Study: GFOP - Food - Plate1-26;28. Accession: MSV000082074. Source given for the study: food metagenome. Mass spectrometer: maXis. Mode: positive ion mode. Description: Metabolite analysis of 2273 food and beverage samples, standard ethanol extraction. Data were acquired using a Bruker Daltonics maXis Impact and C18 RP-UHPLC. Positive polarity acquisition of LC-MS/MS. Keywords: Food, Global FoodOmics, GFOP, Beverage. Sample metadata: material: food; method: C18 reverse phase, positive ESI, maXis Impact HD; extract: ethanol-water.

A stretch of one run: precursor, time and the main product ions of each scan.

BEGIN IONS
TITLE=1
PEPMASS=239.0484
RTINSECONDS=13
219.9837 12
218.9828 100
200.9733 23
191.9896 9
190.9879 78
172.9775 14
163.9941 17
162.9927 75
154.9661 10
153.0092 12
144.9829 22
134.9980 11
126.9711 10
84.9590 9
END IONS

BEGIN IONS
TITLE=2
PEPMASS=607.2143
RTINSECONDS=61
206.1022 3
205.0969 29
189.0736 11
188.0695 100
146.0595 10
END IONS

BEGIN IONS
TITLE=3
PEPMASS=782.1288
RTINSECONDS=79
623.0328 4
622.0288 19
161.1064 24
145.0829 14
144.0794 100
END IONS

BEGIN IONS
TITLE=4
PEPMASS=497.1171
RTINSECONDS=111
263.0527 33
261.0596 10
260.0532 100
258.1013 5
238.0728 15
205.0502 7
195.0638 7
188.0707 6
177.0513 4
105.0320 4
END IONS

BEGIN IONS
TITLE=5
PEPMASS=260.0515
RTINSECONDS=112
225.0437 17
205.0474 17
187.0371 12
177.0536 20
171.0544 25
170.0580 14
162.0648 10
161.0585 76
159.0421 9
149.0579 9
133.0639 100
122.0287 10
107.0480 98
105.0705 12
END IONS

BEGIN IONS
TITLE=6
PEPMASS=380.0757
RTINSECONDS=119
273.0269 38
260.0438 17
255.0196 39
253.0392 26
237.0035 17
225.0435 59
207.0327 39
193.0520 16
179.0669 51
179.0543 55
161.0590 29
151.0742 20
133.0637 100
122.0299 33
END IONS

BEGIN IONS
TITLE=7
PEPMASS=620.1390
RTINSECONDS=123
558.0164 13
540.0062 35
477.9889 14
475.9941 8
455.9866 7
415.9728 5
393.9713 7
269.0487 43
261.0450 6
260.0436 100
247.0530 12
246.0456 17
224.0514 18
179.0683 12
END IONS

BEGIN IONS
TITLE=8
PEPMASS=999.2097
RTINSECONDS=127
537.0908 4
521.0829 5
520.0841 26
519.0807 100
501.0695 6
477.0679 9
476.0976 3
475.0916 14
459.0614 4
458.0843 3
457.0797 13
413.0913 5
357.0496 7
285.0346 6
END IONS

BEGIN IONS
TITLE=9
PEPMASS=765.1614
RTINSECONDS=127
505.0951 26
451.0516 7
433.1077 21
407.0593 9
388.1105 10
387.1007 30
382.0814 7
362.1254 9
361.1188 38
287.0509 7
287.0042 22
286.0349 8
285.0335 100
225.0139 7
END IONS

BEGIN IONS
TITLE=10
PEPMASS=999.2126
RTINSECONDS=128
537.0916 6
521.0854 3
520.0850 23
519.0814 100
501.0699 6
477.0738 7
476.0905 3
475.0910 14
459.0660 6
458.0850 4
457.0819 10
413.0900 3
357.0490 5
285.0327 7
END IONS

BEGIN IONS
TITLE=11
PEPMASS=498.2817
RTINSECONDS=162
498.2802 7
462.2521 6
347.0969 8
336.2254 15
319.2022 5
306.1874 6
305.1859 20
192.0730 13
191.0696 100
END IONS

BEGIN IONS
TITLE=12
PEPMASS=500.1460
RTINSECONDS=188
500.1466 23
427.1161 14
371.0846 9
363.0615 5
353.0634 5
346.0915 8
279.0407 10
274.0685 7
265.0648 7
237.0255 6
219.0142 5
178.0573 11
177.0531 100
145.0274 22
END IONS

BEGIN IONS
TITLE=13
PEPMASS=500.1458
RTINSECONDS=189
500.1402 7
427.1207 8
346.0918 6
305.0575 6
279.0361 7
265.0662 5
237.0280 7
219.0169 8
203.0224 6
191.0346 6
178.0563 6
177.0535 100
145.0262 22
85.0275 5
END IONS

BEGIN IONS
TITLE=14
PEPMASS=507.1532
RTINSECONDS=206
507.1568 12
434.1234 7
371.0866 4
353.1013 7
279.0371 4
272.0753 4
237.0261 5
227.0414 3
219.0173 4
192.0724 20
191.0695 100
165.0919 7
163.0736 8
137.0947 8
END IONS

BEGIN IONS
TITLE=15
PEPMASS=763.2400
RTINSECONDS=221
633.1117 7
479.1659 5
478.1577 22
477.1586 100
395.1248 4
394.1190 9
393.1142 64
332.1045 4
331.1001 16
287.0542 8
231.0626 5
185.0406 7
129.0538 5
END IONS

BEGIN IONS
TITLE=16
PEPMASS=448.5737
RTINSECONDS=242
331.1999 9
317.0685 6
304.0495 8
303.0488 100
292.1399 8
288.0518 6
287.0535 34
285.0771 5
244.1647 8
191.1195 5
120.0786 23
110.0684 7
86.0937 4
85.0276 6
END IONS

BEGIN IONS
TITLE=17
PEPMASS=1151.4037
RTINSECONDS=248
353.1229 8
339.1077 16
338.1311 11
337.1276 63
329.1241 3
323.1115 18
192.0728 11
191.0693 100
178.0574 10
177.0533 80
END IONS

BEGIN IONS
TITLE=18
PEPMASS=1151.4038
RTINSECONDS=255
353.1200 8
339.1071 24
338.1309 10
337.1279 66
329.1235 5
323.1123 12
321.0978 5
320.1201 11
319.1166 63
305.1026 18
192.0726 8
191.0694 77
178.0572 10
177.0536 100
END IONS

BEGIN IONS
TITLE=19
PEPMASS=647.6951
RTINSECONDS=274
599.2542 11
467.7145 11
458.1768 8
388.1472 7
313.1180 11
304.1363 12
303.1317 66
302.1247 9
301.1174 23
286.1251 24
285.1229 100
243.1109 26
204.0633 15
116.0684 9
END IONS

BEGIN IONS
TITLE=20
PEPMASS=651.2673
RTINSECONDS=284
621.2292 3
339.1040 4
321.0991 7
317.0651 29
178.0569 4
177.0541 100
145.0265 13
136.0739 4
END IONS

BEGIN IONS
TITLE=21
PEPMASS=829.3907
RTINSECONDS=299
829.3915 42
724.3549 4
723.3477 8
474.2037 6
357.1982 4
356.1955 14
338.1865 14
312.2056 5
310.1910 9
293.1275 8
251.1574 14
250.1545 100
146.0581 6
120.0793 4
END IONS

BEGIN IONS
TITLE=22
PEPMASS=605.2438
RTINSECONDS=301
489.2542 9
467.0675 16
407.0450 11
389.0368 23
347.0287 8
335.0658 14
321.0480 31
280.0435 9
279.0371 100
271.2399 10
261.0269 18
237.0273 14
129.0528 11
121.1033 7
END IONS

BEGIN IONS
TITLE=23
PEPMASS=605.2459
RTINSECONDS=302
489.2523 9
467.0663 8
407.0522 6
389.0376 26
347.0296 6
335.0634 11
321.0487 26
280.0421 8
279.0385 100
271.2409 9
261.0274 19
237.0259 12
219.0163 9
129.0542 8
END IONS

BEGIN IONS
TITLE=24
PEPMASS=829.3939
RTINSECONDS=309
829.3917 86
724.3586 6
723.3476 13
474.1880 6
429.1805 5
356.1963 7
338.1855 16
312.2103 13
310.1897 5
293.1241 5
282.1125 5
251.1536 15
250.1539 100
120.0803 6
END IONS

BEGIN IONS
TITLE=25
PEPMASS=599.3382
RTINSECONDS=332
599.3392 31
597.3231 100
579.3143 11
555.3376 8
554.3427 10
553.3354 29
511.3188 5
350.2772 4
349.2724 17
332.2657 9
331.2629 25
290.0580 10
289.0522 53
245.0633 11
END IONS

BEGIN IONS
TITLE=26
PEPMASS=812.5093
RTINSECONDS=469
812.5099 28
207.9953 5
185.0772 8
184.0726 100
END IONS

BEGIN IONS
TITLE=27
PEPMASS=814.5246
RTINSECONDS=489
814.5209 27
185.0752 7
184.0728 100
END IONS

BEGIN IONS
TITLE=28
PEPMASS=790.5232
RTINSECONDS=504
790.5240 27
604.5399 11
603.5345 31
185.0742 6
184.0726 100
END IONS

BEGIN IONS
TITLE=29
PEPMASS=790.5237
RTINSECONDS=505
790.5200 29
605.5355 4
604.5396 12
603.5342 35
185.0752 6
184.0726 100
END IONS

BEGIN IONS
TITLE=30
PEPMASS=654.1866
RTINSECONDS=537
615.2565 4
597.1754 12
596.1677 38
595.1711 35
594.1685 100
540.2324 5
539.2446 13
522.1412 7
520.1342 7
496.1524 4
495.1632 3
494.1571 12
END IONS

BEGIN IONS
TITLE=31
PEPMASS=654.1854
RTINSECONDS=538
597.1740 14
597.1302 4
596.1706 51
596.1022 6
595.1736 41
594.1678 100
540.2369 7
539.2340 14
523.1383 5
520.1287 7
496.1579 8
495.1705 5
494.1511 9
END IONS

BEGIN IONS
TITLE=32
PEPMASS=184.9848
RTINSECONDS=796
159.9670 8
141.9581 8
136.9515 18
131.9732 35
126.9669 16
119.9729 9
118.9659 29
118.9420 21
117.9781 23
116.9707 100
115.9771 8
113.9626 58
97.9684 52
56.9444 7
END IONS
